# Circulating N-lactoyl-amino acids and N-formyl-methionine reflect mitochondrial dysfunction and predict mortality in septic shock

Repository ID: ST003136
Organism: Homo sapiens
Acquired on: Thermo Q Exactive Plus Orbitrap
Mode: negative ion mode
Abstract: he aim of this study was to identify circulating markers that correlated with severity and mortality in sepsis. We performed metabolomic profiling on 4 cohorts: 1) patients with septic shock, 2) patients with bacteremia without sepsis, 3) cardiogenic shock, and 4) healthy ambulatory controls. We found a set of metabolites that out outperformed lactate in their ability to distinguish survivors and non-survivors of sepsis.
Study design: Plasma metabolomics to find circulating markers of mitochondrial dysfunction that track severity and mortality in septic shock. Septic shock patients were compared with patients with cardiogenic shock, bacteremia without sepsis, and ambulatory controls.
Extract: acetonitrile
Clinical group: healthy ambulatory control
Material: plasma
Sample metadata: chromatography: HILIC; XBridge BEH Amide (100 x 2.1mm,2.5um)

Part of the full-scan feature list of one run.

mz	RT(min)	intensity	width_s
327.176	8.06	9.3e4	9
489.157	8.06	6.0e4	10
155.046	8.06	5.2e4	109
231.063	8.06	4.9e4	15
353.085	8.06	4.4e4	15
171.075	8.06	4.3e4	22
445.193	8.06	4.1e4	10
487.178	8.06	4.1e4	15
258.082	8.06	3.8e4	12
317.083	8.06	3.4e4	10
347.070	8.06	3.4e4	11
299.074	8.06	3.3e4	13
413.022	8.06	3.0e4	18
473.183	8.06	2.9e4	6
435.088	8.06	2.8e4	6
306.047	8.06	2.7e4	11
369.198	8.08	4.7e5	11
347.216	8.08	2.1e5	10
178.060	8.08	7.2e4	15
235.079	8.08	4.3e4	11
565.292	8.08	3.8e4	9
132.080	8.08	3.0e4	13
293.063	8.10	3.0e5	18
118.051	8.10	1.2e5	80
189.124	8.10	1.1e5	10
174.102	8.10	1.1e5	13
467.175	8.10	6.2e4	11
385.172	8.10	4.8e4	12
211.060	8.10	3.8e4	16
391.041	8.12	4.9e4	17
309.037	8.12	3.4e4	17
221.031	8.12	2.9e4	44
209.081	8.12	2.9e4	9
145.062	8.14	4.3e5	80
341.192	8.14	3.0e5	11
293.176	8.14	1.7e5	280
145.092	8.14	1.4e5	6
325.162	8.14	6.2e4	13
145.106	8.14	6.0e4	10
238.093	8.14	5.2e4	335
95.980	8.14	4.0e4	113
144.067	8.14	4.0e4	93
178.072	8.14	2.8e4	47
357.166	8.14	2.7e4	10
96.978	8.14	2.7e4	124
299.170	8.16	7.4e4	20
423.195	8.16	7.3e4	13
241.086	8.16	5.1e4	13
197.093	8.16	4.1e4	27
333.079	8.16	4.1e4	8
439.169	8.16	2.8e4	11
363.174	8.16	2.7e4	11
159.114	8.18	8.2e5	10
146.095	8.18	1.8e5	11
107.046	8.18	1.5e5	91
313.089	8.18	1.3e5	15
131.046	8.18	1.2e5	31
104.036	8.18	1.1e5	87
331.100	8.18	8.8e4	15
168.078	8.18	7.5e4	25
361.111	8.18	6.4e4	15
105.019	8.18	6.0e4	123
331.182	8.18	5.7e4	12
186.077	8.18	5.0e4	65
461.151	8.18	4.1e4	13
343.100	8.18	4.0e4	12
127.051	8.18	3.4e4	30
283.133	8.18	3.0e4	15
146.966	8.18	2.8e4	33
241.119	8.18	2.8e4	15
185.091	8.20	2.7e5	16
313.186	8.20	2.3e5	15
309.105	8.20	6.2e4	18
230.076	8.20	4.9e4	13
349.097	8.20	4.4e4	18
115.921	8.20	4.1e4	16
247.166	8.20	2.7e4	11
243.075	8.22	5.8e4	17
267.094	8.24	1.1e5	17
229.081	8.24	7.8e4	20
203.057	8.24	4.0e4	21
265.057	8.26	2.0e5	18
131.035	8.26	8.1e4	364
397.041	8.26	5.5e4	20
201.027	8.26	3.1e4	68
391.108	8.26	2.9e4	22
227.101	8.29	2.9e5	29
347.060	8.29	7.1e4	22
251.041	8.29	3.7e4	30
385.017	8.29	3.1e4	25
333.066	8.31	3.4e4	25
161.093	8.35	2.7e4	11
310.979	8.39	2.7e4	47
191.108	8.49	3.3e4	13
114.936	8.56	4.9e4	271
200.955	8.62	4.2e4	224
455.007	8.62	2.8e4	144
286.974	8.64	5.7e4	187
302.948	8.64	4.2e4	177
222.015	8.64	2.9e4	49
351.012	8.66	5.2e4	169
191.011	8.71	1.1e5	22
191.034	8.75	3.0e4	50
119.035	8.77	7.1e5	228
190.934	8.85	2.7e4	14
236.870	8.90	5.0e4	151
240.871	8.92	1.2e5	219
567.939	8.92	4.5e4	55
130.041	8.92	3.2e4	277
523.975	8.94	3.2e4	59
191.032	8.96	5.4e4	60
583.913	8.96	3.6e4	69
118.999	8.96	2.8e4	106
461.965	8.98	1.1e5	72
710.979	8.98	6.1e4	49
190.931	9.00	4.1e4	20
483.946	9.00	2.7e4	90
346.000	9.02	3.1e5	52
294.994	9.02	1.6e5	52
191.011	9.02	1.4e5	23
343.973	9.02	1.1e5	52
234.872	9.02	8.1e4	213
477.939	9.02	3.5e4	65
464.958	9.02	2.8e4	61
508.001	9.05	9.9e4	67
590.005	9.05	4.3e4	63
191.012	9.07	1.4e5	38
116.983	9.07	4.3e4	76
313.004	9.07	3.4e4	68
344.013	9.09	7.7e4	50
344.023	9.09	4.1e4	54
343.781	9.09	2.8e4	19
465.990	9.11	7.0e4	58
425.998	9.13	2.5e5	67
485.936	9.13	6.8e4	70
86.001	9.13	2.9e4	52
293.997	9.15	4.3e4	51
344.017	9.17	1.1e5	59
191.108	9.19	4.7e4	22
191.039	9.19	2.7e4	22
561.931	9.19	2.7e4	65
463.954	9.22	1.7e5	68
343.004	9.22	1.1e5	52
343.978	9.22	1.0e5	43
688.997	9.22	5.9e4	49
103.920	9.24	3.4e4	46
92.035	9.26	7.4e5	129
190.036	9.28	2.1e5	78
200.986	9.28	1.7e5	133
237.871	9.28	7.8e4	221
300.005	9.28	6.5e4	46
543.968	9.28	5.6e4	63
242.873	9.28	4.8e4	190
479.928	9.28	2.7e4	51
427.001	9.30	4.1e4	61
372.970	9.30	3.5e4	50
625.971	9.30	3.2e4	77
274.891	9.30	2.9e4	50
143.916	9.32	1.6e5	356
504.012	9.34	2.8e4	73
191.012	9.36	1.1e5	29
120.057	9.36	3.6e4	270
91.030	9.39	2.3e5	140
99.926	9.39	6.8e4	356
74.025	9.43	7.4e4	300
238.870	9.45	8.4e4	215
239.872	9.49	5.1e4	171
191.012	9.56	9.9e4	27
78.959	9.60	4.3e5	353
191.013	9.60	7.9e4	16
204.913	9.67	2.9e4	183
278.987	9.69	2.9e4	252
190.931	9.69	2.7e4	30
364.961	9.80	8.6e4	251
270.943	9.90	2.9e4	154
276.950	9.95	3.8e4	226
172.950	9.97	3.0e4	18
91.030	10.03	1.9e5	61
191.011	10.03	6.1e4	103
248.987	10.10	3.6e4	115
198.984	10.12	2.9e4	216
172.950	10.14	3.1e4	25
314.906	10.14	2.8e4	199
328.984	10.18	7.6e4	211
344.959	10.21	4.4e4	202
263.013	10.25	1.2e5	256
410.987	10.25	3.1e4	181
282.958	10.29	1.6e5	261
340.924	10.32	3.3e4	133
260.976	10.47	2.1e5	273
360.935	10.49	4.0e4	176
247.990	10.60	5.6e4	207
172.951	10.71	2.9e4	31
387.026	10.82	3.5e4	228
360.990	10.88	2.7e4	144
91.030	10.95	1.6e5	10
172.951	10.95	2.7e4	21
380.935	10.99	4.8e4	226
345.015	11.01	5.5e4	197
305.023	11.04	1.0e5	253
